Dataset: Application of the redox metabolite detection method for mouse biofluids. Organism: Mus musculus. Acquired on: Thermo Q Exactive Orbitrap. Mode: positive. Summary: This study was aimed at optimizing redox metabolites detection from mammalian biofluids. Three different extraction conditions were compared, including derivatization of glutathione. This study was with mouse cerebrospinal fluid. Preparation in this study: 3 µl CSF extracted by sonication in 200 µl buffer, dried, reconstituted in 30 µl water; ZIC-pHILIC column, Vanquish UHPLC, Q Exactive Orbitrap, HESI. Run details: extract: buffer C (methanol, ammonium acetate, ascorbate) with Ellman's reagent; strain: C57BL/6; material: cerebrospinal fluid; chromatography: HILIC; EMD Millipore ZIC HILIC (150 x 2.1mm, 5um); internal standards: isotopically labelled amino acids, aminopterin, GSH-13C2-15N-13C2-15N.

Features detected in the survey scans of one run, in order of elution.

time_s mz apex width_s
69 278.248 2.2e4 17
70 839.786 3.2e4 24
70 317.149 2.9e4 24
70 332.999 2.8e4 62
70 540.446 2.7e4 44
70 355.284 2.6e4 44
72 278.269 2.8e4 51
73 179.997 2.3e4 11
73 362.209 2.1e4 11
75 364.136 3.2e4 65
75 629.553 2.6e4 20
75 196.126 2.0e4 18
76 124.039 3.0e4 66
76 197.154 2.6e4 38
76 224.186 2.4e4 11
76 170.117 2.0e4 17
78 851.787 7.4e4 147
78 863.786 3.9e4 90
78 657.585 3.2e4 29
78 200.201 2.4e4 17
78 358.980 2.2e4 21
78 483.408 2.2e4 18
78 738.659 2.1e4 14
79 308.279 4.2e4 95
79 125.096 3.0e4 65
79 244.190 3.0e4 51
79 384.310 2.9e4 32
79 146.173 2.8e4 12
79 445.333 2.4e4 14
79 304.205 2.4e4 21
79 404.236 2.2e4 23
79 392.167 2.1e4 14
79 191.128 1.9e4 14
81 685.615 3.2e4 29
81 612.181 2.9e4 63
81 139.018 2.8e4 42
81 217.107 2.6e4 68
81 638.570 2.3e4 11
81 471.104 2.2e4 11
81 109.101 2.0e4 29
81 175.131 2.0e4 12
82 117.102 4.2e4 68
82 126.055 3.0e4 50
82 769.708 2.2e4 18
82 818.721 2.0e4 12
84 131.085 2.9e4 11
84 240.142 2.4e4 26
84 128.071 2.4e4 11
84 126.091 2.4e4 15
85 358.201 4.2e4 102
85 872.767 3.1e4 17
85 79.021 2.3e4 42
87 141.051 2.2e4 26
87 362.369 2.1e4 23
88 186.149 4.2e4 78
88 280.162 3.0e4 8
88 806.721 2.9e4 59
88 188.129 2.8e4 23
88 658.509 2.0e4 12
88 360.310 2.0e4 18
91 183.101 3.0e4 20
91 185.117 2.9e4 54
91 600.467 2.4e4 18
93 121.040 3.9e4 75
93 926.812 2.9e4 38
93 203.143 2.8e4 38
93 185.154 2.7e4 9
93 432.237 2.6e4 36
93 151.012 2.4e4 8
93 319.284 2.1e4 27
93 279.180 2.1e4 11
93 256.175 2.0e4 12
94 339.311 9.2e4 75
94 929.834 4.5e4 138
94 380.241 3.7e4 65
94 317.149 3.4e4 24
94 226.097 3.2e4 65
94 866.811 2.9e4 18
94 122.060 2.8e4 35
94 148.060 2.7e4 27
94 111.055 2.4e4 12
94 159.100 2.3e4 27
94 376.059 2.2e4 18
96 164.067 3.4e4 83
96 229.086 2.7e4 18
96 235.180 2.3e4 50
96 522.281 2.2e4 12
96 121.101 1.7e4 14
97 136.076 2.4e4 24
100 296.243 3.0e4 27
100 892.829 2.8e4 36
100 314.146 2.7e4 11
100 115.123 2.4e4 6
102 306.300 2.8e4 48
102 140.118 2.7e4 33
102 220.177 2.3e4 14
106 168.123 3.3e4 96
108 930.425 1.1e5 8
108 628.193 6.3e4 9
108 766.689 4.0e4 104
108 776.230 4.0e4 9
109 371.101 7.9e4 10
109 702.211 6.0e4 10
109 554.175 5.7e4 7
109 489.359 5.4e4 71
109 885.366 4.9e4 6
109 902.392 4.1e4 6
109 118.068 2.6e4 11
109 172.141 2.1e4 11
111 413.340 1.1e5 10
111 685.202 9.6e4 16
111 613.181 3.5e4 9
111 484.948 3.2e4 13
112 538.163 9.4e4 39
112 338.341 8.6e4 15
112 445.330 4.8e4 12
112 297.082 4.7e4 10
112 459.361 4.5e4 7
112 445.120 3.5e4 32
112 205.137 3.0e4 90
112 319.284 2.8e4 13
112 320.315 2.8e4 11
114 758.221 8.3e4 22
114 223.063 7.7e4 16
114 530.071 5.7e4 10
114 496.420 3.6e4 51
115 498.100 1.1e5 18
115 479.322 8.4e4 7
115 378.968 8.3e4 12
115 372.065 7.9e4 131
115 392.253 7.0e4 10
115 437.312 6.1e4 7
115 444.308 4.1e4 99
115 483.309 3.5e4 6
115 516.055 3.1e4 6
117 442.236 8.9e4 10
117 448.950 8.4e4 9
117 484.084 7.4e4 15
117 272.222 7.0e4 16
117 388.211 6.7e4 16
117 464.948 6.6e4 7
117 842.962 5.2e4 6
117 760.219 5.1e4 16
117 908.948 3.5e4 7
118 397.178 1.0e5 10
118 287.148 8.7e4 12
118 639.015 7.6e4 13
118 567.003 7.4e4 12
118 356.242 7.3e4 10
118 332.148 7.2e4 10
118 299.161 6.6e4 7
118 759.221 6.5e4 21
118 311.185 6.3e4 7
118 409.280 5.4e4 10
118 243.122 4.9e4 6
118 260.149 4.6e4 10
118 267.172 3.7e4 12
118 343.187 3.7e4 15
120 395.036 7.4e4 9
120 469.084 6.6e4 7
120 424.026 6.0e4 7
120 288.180 4.6e4 17
120 519.488 4.6e4 13
120 809.740 3.7e4 98
120 330.263 3.6e4 13
120 153.127 3.2e4 11
120 503.456 3.2e4 6
121 345.274 5.3e4 12
121 177.054 4.9e4 25
121 249.205 4.4e4 13
121 348.201 3.8e4 10
121 795.724 3.5e4 18
123 294.242 5.9e4 12
123 270.242 4.9e4 8
123 237.185 4.9e4 9
123 357.310 4.8e4 14
123 312.253 4.7e4 10
123 225.148 4.6e4 11
123 189.148 3.8e4 87
123 200.201 3.4e4 8
124 211.169 1.2e5 21
124 173.153 1.1e5 15
124 309.227 9.8e4 15
124 74.100 7.5e4 11
124 239.127 6.6e4 14
124 832.239 5.3e4 33
124 177.113 5.3e4 9
124 344.243 5.0e4 11
124 242.211 4.7e4 11
124 326.232 4.3e4 9
124 256.227 3.6e4 9
126 342.227 1.0e5 11
126 259.237 7.8e4 15
126 175.148 6.8e4 21
126 286.164 6.6e4 12
126 296.258 6.1e4 16
126 373.305 5.7e4 9
126 225.196 5.1e4 48
126 269.138 4.7e4 8
126 272.258 4.6e4 20
126 310.237 4.4e4 11
126 358.222 3.7e4 18
126 880.825 3.3e4 9
126 510.311 3.3e4 18
126 821.740 3.0e4 6
127 238.199 1.1e5 48
127 197.153 5.9e4 39
127 614.353 5.2e4 11
127 933.863 4.4e4 26
127 183.138 4.0e4 26
127 296.243 3.5e4 15
127 890.814 3.1e4 21
129 140.118 4.1e4 15
130 245.222 4.5e4 23
130 240.195 4.0e4 11
130 302.159 3.8e4 9
132 564.358 8.4e4 11
132 115.054 8.3e4 12
132 163.031 7.5e4 12
132 608.385 6.8e4 11
132 220.133 5.8e4 15
132 152.026 5.5e4 12
132 768.704 4.7e4 30
132 907.847 4.5e4 17
132 652.410 4.2e4 12
132 239.996 3.9e4 6
132 99.055 3.7e4 122
132 181.122 3.4e4 20
132 863.786 3.4e4 18
132 136.076 2.9e4 21
133 237.999 9.6e4 12
133 241.093 8.4e4 12
133 186.149 7.9e4 30
133 166.042 7.7e4 15
133 242.174 7.3e4 17
133 144.927 6.8e4 17
133 316.211 6.5e4 24
133 238.195 6.5e4 9
133 390.284 5.5e4 6
133 189.046 4.8e4 12
133 123.080 4.2e4 44
133 316.175 3.7e4 14
133 172.097 3.7e4 11
133 165.046 3.6e4 6
133 865.800 3.6e4 29
133 165.010 3.6e4 11
135 317.279 1.1e5 8
135 183.101 9.7e4 12
135 198.185 9.3e4 11
135 460.311 6.7e4 8
135 180.175 6.4e4 8
135 243.206 6.2e4 21
135 238.076 6.0e4 9
135 234.149 5.3e4 12
135 223.117 5.0e4 8
135 400.254 5.0e4 106
135 360.237 4.7e4 14
135 116.062 4.3e4 9
135 395.995 4.3e4 6
135 459.067 4.1e4 8
135 164.107 4.0e4 15
135 150.027 3.8e4 20
135 257.222 3.4e4 9
135 237.169 3.4e4 15
135 811.756 3.2e4 12
136 109.101 4.0e4 66
136 496.420 3.7e4 119
136 169.122 3.6e4 501
136 195.138 3.5e4 15
136 121.101 3.2e4 14
136 274.201 3.0e4 8
138 222.068 7.2e4 30
139 516.008 1.1e5 11
139 193.143 1.1e5 27
139 416.285 7.3e4 9
139 155.107 6.3e4 68
139 122.096 5.3e4 30
141 156.138 9.3e4 23
141 256.091 8.7e4 18
141 518.004 5.1e4 9
141 654.565 4.3e4 135
141 324.144 4.2e4 11
141 180.159 3.7e4 12
141 140.107 3.4e4 9
142 327.201 1.0e5 9
142 237.105 7.6e4 33
142 130.086 7.4e4 87
142 566.994 4.3e4 6
142 616.477 3.6e4 61
142 323.269 2.5e4 9
144 407.311 8.6e4 8
144 251.084 8.2e4 11
144 315.263 6.0e4 6
144 158.117 5.5e4 20
144 461.025 5.3e4 8
144 270.217 4.5e4 12
144 571.941 4.2e4 8
144 263.081 3.6e4 9
145 415.967 1.1e5 11
145 199.108 1.0e5 6
145 561.959 8.7e4 9
145 224.029 7.3e4 6
145 245.954 7.1e4 9
145 243.098 6.6e4 6
145 238.063 4.7e4 45
145 258.169 4.2e4 14
145 358.979 4.0e4 24
145 212.212 3.6e4 9
145 341.944 3.6e4 6
145 290.196 3.5e4 12
147 327.064 1.1e5 8
147 563.053 1.0e5 6
147 539.978 8.6e4 6
147 227.988 7.5e4 6
147 334.222 6.6e4 8
147 330.190 6.3e4 27
147 348.201 6.1e4 12
147 568.991 5.9e4 9
147 244.154 4.1e4 21
147 318.190 3.7e4 17
147 173.119 3.7e4 60
147 127.075 2.7e4 6
148 287.232 8.5e4 8
148 348.238 7.7e4 6
148 450.269 6.9e4 12
148 167.107 6.5e4 38
148 143.107 4.3e4 30
148 227.128 3.8e4 14
148 220.177 3.6e4 35
148 186.112 3.5e4 15
148 185.117 3.3e4 39
148 203.143 2.7e4 29
148 253.143 2.7e4 8
150 308.206 8.1e4 20
150 117.102 6.3e4 79
150 431.036 6.1e4 27
150 245.138 5.6e4 17
150 225.049 4.4e4 15
150 90.091 4.0e4 48
150 278.247 3.1e4 17
150 307.237 2.7e4 9
150 138.994 2.5e4 8
151 244.091 6.6e4 14
151 177.112 6.4e4 15
151 173.201 3.9e4 58
151 155.118 3.7e4 64
151 354.123 3.5e4 44
151 128.953 3.3e4 17
151 103.131 3.0e4 29
153 295.237 1.1e5 21
153 673.929 7.8e4 17
153 207.038 4.1e4 9
153 164.067 3.8e4 32
153 179.043 3.4e4 9
153 174.112 2.9e4 14
153 246.206 2.9e4 17
153 125.107 2.8e4 33
154 240.073 7.9e4 12
154 151.031 6.4e4 12
154 657.584 3.2e4 12
156 443.933 4.6e4 12
157 212.149 1.1e5 15
157 437.345 9.3e4 159
157 274.176 8.0e4 11
157 493.408 6.1e4 64
157 229.118 5.5e4 14
157 614.482 5.2e4 118
157 482.272 4.3e4 38
157 328.225 4.2e4 12
157 203.183 4.2e4 95
157 498.099 3.8e4 14
157 296.242 3.5e4 17
157 183.149 3.4e4 18
159 227.175 5.9e4 21
159 184.133 5.5e4 29
159 139.087 4.5e4 15
159 222.109 4.1e4 12
159 810.946 3.6e4 8
159 221.122 3.5e4 9
159 302.207 3.4e4 12
159 364.136 3.2e4 79
160 151.075 3.5e4 29
160 821.740 3.3e4 46
160 846.751 3.0e4 15
160 118.065 2.8e4 9
162 254.115 8.2e4 12
162 172.097 6.7e4 17
162 198.052 5.8e4 9
162 933.863 3.4e4 37
162 142.086 3.3e4 24
162 188.129 3.0e4 11
163 169.086 3.8e4 21
165 293.222 6.5e4 21
165 308.952 3.3e4 27
165 168.138 3.0e4 31
165 411.179 2.8e4 12
165 202.107 2.5e4 8
165 275.258 2.5e4 9
166 339.264 8.4e4 91
166 309.217 7.2e4 21
